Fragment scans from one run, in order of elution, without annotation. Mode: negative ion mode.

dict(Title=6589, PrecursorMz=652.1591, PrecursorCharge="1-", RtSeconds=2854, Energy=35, peak_mz=[295.2250, 309.1430, 313.2523, 315.3387, 377.2014, 399.4244, 478.1367, 489.0457, 505.1858, 508.5046, 516.3778, 521.4095, 523.3106, 579.7497, 605.3055, 606.4866, 607.2454, 608.3922, 609.3911, 622.4543, 633.3692, 634.3847], abundance=[20, 29, 13, 22, 26, 23, 21, 54, 21, 29, 15, 81, 14, 18, 111, 133, 1000, 397, 18, 21, 14, 37])

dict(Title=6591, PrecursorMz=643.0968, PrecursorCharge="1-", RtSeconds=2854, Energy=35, peak_mz=[269.1397, 373.0836, 563.2935], abundance=[61, 1000, 37])

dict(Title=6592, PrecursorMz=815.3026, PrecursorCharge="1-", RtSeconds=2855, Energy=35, peak_mz=[267.2703, 339.2213, 410.2564, 411.2147, 768.4978, 769.2009, 797.4091], abundance=[23, 66, 22, 139, 317, 1000, 14])

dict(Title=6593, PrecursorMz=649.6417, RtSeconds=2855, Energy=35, peak_mz=[240.7300, 347.1912, 404.4037, 419.2504, 468.8564, 481.3105, 516.5670, 517.5901, 521.4051, 578.2499, 605.4575, 606.2844, 627.6307, 631.6453, 632.6620], abundance=[250, 386, 878, 442, 619, 215, 436, 333, 206, 346, 901, 168, 1000, 407, 170])

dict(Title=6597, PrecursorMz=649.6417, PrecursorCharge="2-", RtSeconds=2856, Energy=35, peak_mz=[241.0294, 303.2335, 377.2465, 379.4389, 391.7285, 403.2587, 473.3352, 474.4244, 487.1721, 519.4153, 521.4724, 529.1703, 603.4332, 605.3735, 607.0991, 631.0997, 693.3867], abundance=[379, 47, 72, 165, 51, 284, 221, 54, 208, 179, 352, 29, 357, 1000, 181, 414, 185])

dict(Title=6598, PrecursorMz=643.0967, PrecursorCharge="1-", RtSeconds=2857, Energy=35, peak_mz=[269.1467, 341.2097, 373.1144, 563.2420], abundance=[72, 10, 1000, 38])

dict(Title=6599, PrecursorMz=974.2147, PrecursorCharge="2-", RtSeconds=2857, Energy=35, peak_mz=[390.2065, 392.2337, 401.6281, 409.0165, 467.3401, 468.2020, 476.1747, 606.3572, 679.6563, 714.4639, 731.4897, 811.3006, 812.5906, 886.1301, 887.2795, 910.0593, 911.7365, 929.3129, 929.9346, 938.5681, 941.9393, 951.5991], abundance=[219, 625, 134, 165, 521, 227, 144, 135, 179, 630, 144, 146, 219, 173, 246, 1000, 962, 162, 232, 206, 415, 534])

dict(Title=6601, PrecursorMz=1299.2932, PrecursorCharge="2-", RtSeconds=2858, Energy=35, peak_mz=[493.2969, 891.4572], abundance=[520, 1000])

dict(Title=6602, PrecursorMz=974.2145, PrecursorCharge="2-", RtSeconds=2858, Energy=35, peak_mz=[445.1332, 467.5593, 468.4813, 485.2863, 496.4017, 564.6569, 579.5283, 697.1285, 699.1260, 714.4736, 781.2202, 811.8389, 883.8298, 901.8082, 908.9843, 910.0447, 925.0396, 929.6525, 937.3292, 955.6279, 1225.6416, 1263.0092], abundance=[221, 357, 215, 251, 345, 1000, 519, 239, 441, 245, 230, 688, 562, 229, 547, 281, 456, 527, 405, 342, 448, 547])

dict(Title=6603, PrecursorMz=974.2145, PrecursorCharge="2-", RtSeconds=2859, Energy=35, peak_mz=[437.6491, 468.3871, 480.3663, 494.3920, 563.1409, 605.3488, 647.7629, 663.8306, 698.6913, 714.2832, 798.6616, 843.4555, 845.2684, 886.2905, 930.1535, 931.3525, 946.3290, 953.1453, 954.0577, 956.0540, 1210.3713, 1299.1630], abundance=[216, 219, 540, 309, 661, 1000, 368, 495, 384, 475, 350, 256, 221, 576, 425, 285, 404, 503, 509, 390, 400, 964])

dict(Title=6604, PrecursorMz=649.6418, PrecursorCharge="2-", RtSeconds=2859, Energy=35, peak_mz=[262.9918, 331.1038, 406.3358, 421.6474, 469.3137, 605.4854], abundance=[55, 242, 84, 152, 68, 1000])

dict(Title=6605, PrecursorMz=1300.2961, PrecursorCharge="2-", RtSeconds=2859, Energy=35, peak_mz=[605.5408, 1255.0049], abundance=[917, 1000])

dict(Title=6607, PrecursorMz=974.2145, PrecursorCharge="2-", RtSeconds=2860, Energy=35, peak_mz=[421.2389, 541.2829, 631.2871, 635.6158, 698.3578, 714.6638, 752.7772, 788.0762, 810.3231, 811.0475, 811.8229, 813.3784, 887.5372, 893.8209, 909.3998, 928.1620, 929.4655, 930.2499, 933.8412, 943.0064, 955.6038, 1548.3795], abundance=[156, 180, 289, 356, 226, 339, 123, 402, 233, 123, 523, 85, 308, 85, 207, 218, 1000, 336, 349, 339, 162, 110])

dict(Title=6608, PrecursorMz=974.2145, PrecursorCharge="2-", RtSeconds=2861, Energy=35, peak_mz=[433.1370, 506.1853, 563.2710, 605.1522, 744.0197, 749.7171, 764.1606, 778.1526, 781.4219, 798.7659, 810.8955, 841.5004, 847.8154, 894.4500, 912.2865, 930.6970, 956.4307, 1053.6868, 1254.2490, 1280.4550, 1298.8395, 1320.8086], abundance=[550, 166, 362, 735, 401, 125, 339, 207, 371, 330, 667, 654, 442, 227, 1000, 307, 378, 582, 744, 499, 547, 475])

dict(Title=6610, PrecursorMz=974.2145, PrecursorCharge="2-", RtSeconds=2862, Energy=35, peak_mz=[268.9984, 563.1779, 564.1943, 605.3207, 606.2650, 697.0801, 785.4046, 789.3401, 799.4018, 826.1570, 834.6330, 887.5939, 888.5519, 910.3933, 911.1007, 931.2552, 952.9150, 956.7585, 1211.8795, 1254.7363, 1299.0492, 1299.9714], abundance=[45, 363, 157, 1000, 448, 63, 48, 37, 202, 48, 38, 74, 37, 42, 66, 163, 62, 115, 109, 131, 570, 244])

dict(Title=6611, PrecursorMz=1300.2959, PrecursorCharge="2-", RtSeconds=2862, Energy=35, peak_mz=[959.5116, 1137.7964, 1281.7896], abundance=[267, 936, 1000])

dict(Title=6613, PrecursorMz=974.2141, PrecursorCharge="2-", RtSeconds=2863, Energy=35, peak_mz=[562.3260, 605.2742, 789.3708, 811.6315, 812.2473, 843.9570, 893.5599, 914.5536, 926.1743, 930.4483, 938.3271, 944.0859, 953.1053, 993.5786], abundance=[274, 617, 622, 382, 422, 218, 344, 132, 134, 210, 476, 996, 1000, 220])

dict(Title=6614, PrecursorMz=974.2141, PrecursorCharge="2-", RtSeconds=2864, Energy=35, peak_mz=[337.9528, 563.2806, 605.2842, 606.3937, 735.7501, 799.4150, 803.5947, 834.4969, 857.3684, 862.5748, 917.7983, 930.3802, 931.4004, 944.5793, 956.3306, 957.2856, 1210.8394, 1211.9629, 1254.5165, 1255.8108, 1298.9854, 1299.9685], abundance=[56, 94, 1000, 259, 64, 69, 98, 94, 66, 44, 101, 223, 190, 105, 50, 109, 45, 229, 45, 153, 614, 406])

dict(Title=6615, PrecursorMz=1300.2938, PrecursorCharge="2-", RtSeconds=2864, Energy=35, peak_mz=[1053.4696, 1456.3657], abundance=[601, 1000])

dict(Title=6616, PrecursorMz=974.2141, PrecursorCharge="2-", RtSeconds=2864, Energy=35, peak_mz=[325.1342, 432.2919, 563.3743, 605.1035, 606.1212, 653.2819, 655.0175, 699.3694, 715.3696, 746.9044, 776.9998, 799.6384, 801.2150, 812.9424, 845.7382, 885.3891, 886.8274, 931.2051, 957.3712, 1257.2136, 1299.5601, 1300.5896], abundance=[499, 162, 358, 1000, 389, 91, 88, 80, 148, 136, 173, 85, 70, 90, 100, 167, 100, 479, 593, 97, 357, 83])

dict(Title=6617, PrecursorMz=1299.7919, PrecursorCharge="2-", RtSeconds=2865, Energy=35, peak_mz=[605.5627, 1253.6494], abundance=[1000, 328])

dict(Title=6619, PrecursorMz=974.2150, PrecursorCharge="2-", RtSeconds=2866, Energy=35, peak_mz=[325.3512, 335.3060, 422.4556, 433.0555, 546.6143, 605.2993, 606.2764, 607.1843, 779.3593, 887.6580, 889.3998, 894.0516, 930.4813, 931.2946, 934.8069, 956.5938, 957.5953, 1211.0466, 1255.0693, 1255.8654, 1298.9805, 1299.9315], abundance=[58, 54, 42, 56, 44, 876, 383, 43, 53, 48, 94, 45, 91, 130, 73, 45, 65, 57, 122, 271, 1000, 578])

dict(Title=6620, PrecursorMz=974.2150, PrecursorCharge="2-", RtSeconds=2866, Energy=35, peak_mz=[311.2317, 324.8862, 457.0084, 545.3070, 547.1872, 605.2879, 606.0992, 636.8806, 640.5683, 741.1008, 791.3930, 794.7386, 799.5732, 845.4008, 887.2872, 888.2404, 913.3234, 927.2186, 952.4380, 957.1303, 1255.4622, 1300.7440], abundance=[310, 358, 186, 311, 432, 670, 227, 310, 428, 468, 421, 228, 240, 212, 243, 302, 761, 201, 533, 523, 452, 1000])

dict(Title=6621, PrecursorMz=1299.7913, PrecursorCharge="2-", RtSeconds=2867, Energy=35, peak_mz=[605.2327, 647.3549, 691.0874, 1281.3229], abundance=[1000, 503, 247, 72])

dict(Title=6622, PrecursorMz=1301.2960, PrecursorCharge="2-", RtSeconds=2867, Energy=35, peak_mz=[605.1979, 606.3560, 650.2531, 786.1479, 1211.7676, 1255.9430, 1282.6842], abundance=[1000, 933, 53, 94, 48, 69, 74])

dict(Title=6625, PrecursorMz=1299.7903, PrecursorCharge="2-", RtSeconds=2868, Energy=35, peak_mz=[605.3278, 649.1447, 1210.9185, 1253.7893, 1255.1858], abundance=[1000, 44, 18, 61, 23])

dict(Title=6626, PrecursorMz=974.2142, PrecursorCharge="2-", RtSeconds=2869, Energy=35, peak_mz=[325.1504, 545.1588, 563.3154, 564.3537, 605.2494, 606.3317, 607.2315, 648.8461, 649.8703, 650.8229, 701.5009, 799.5538, 801.0815, 845.1124, 913.6041, 931.2111, 1211.1206, 1211.9712, 1255.4951, 1298.8756, 1299.9366, 1300.8021], abundance=[31, 26, 32, 30, 848, 639, 70, 148, 84, 30, 63, 41, 70, 27, 46, 101, 28, 37, 51, 419, 1000, 53])

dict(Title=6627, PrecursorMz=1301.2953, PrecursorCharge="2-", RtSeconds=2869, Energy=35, peak_mz=[473.1265, 563.3809, 564.4711, 605.2410, 606.3414, 648.8398, 649.9188, 1211.2048, 1211.9075, 1213.7076, 1255.3906, 1256.0107], abundance=[11, 19, 20, 1000, 861, 66, 45, 63, 162, 20, 54, 191])

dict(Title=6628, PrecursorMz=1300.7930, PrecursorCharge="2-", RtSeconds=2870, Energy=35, peak_mz=[431.1862, 474.4360, 563.0803, 564.4508, 605.3140, 606.3179, 648.6696, 649.4586, 650.2249, 1026.5760, 1211.7042, 1255.7137, 1282.4565], abundance=[11, 67, 20, 15, 1000, 804, 95, 24, 52, 18, 201, 260, 24])

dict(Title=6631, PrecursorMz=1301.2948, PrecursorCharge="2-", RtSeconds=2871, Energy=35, peak_mz=[564.3828, 605.2673, 606.3699, 649.8182, 651.5161, 789.2699, 1071.4150, 1152.5638, 1210.7620, 1211.9193, 1213.6890, 1255.8915, 1256.5526, 1279.1743], abundance=[61, 1000, 816, 12, 14, 30, 36, 22, 32, 213, 15, 95, 28, 70])

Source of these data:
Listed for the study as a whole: Petroselinum crispum, blank sample
Mass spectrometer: LTQ-FT (Thermo Fisher Scientific)
This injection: tissue: root; cultivar: Paramount; organism: Petroselinum crispum; treatment: cultivation shelf grown, 15N labeled
Dataset: LC-MS analysis of parsley
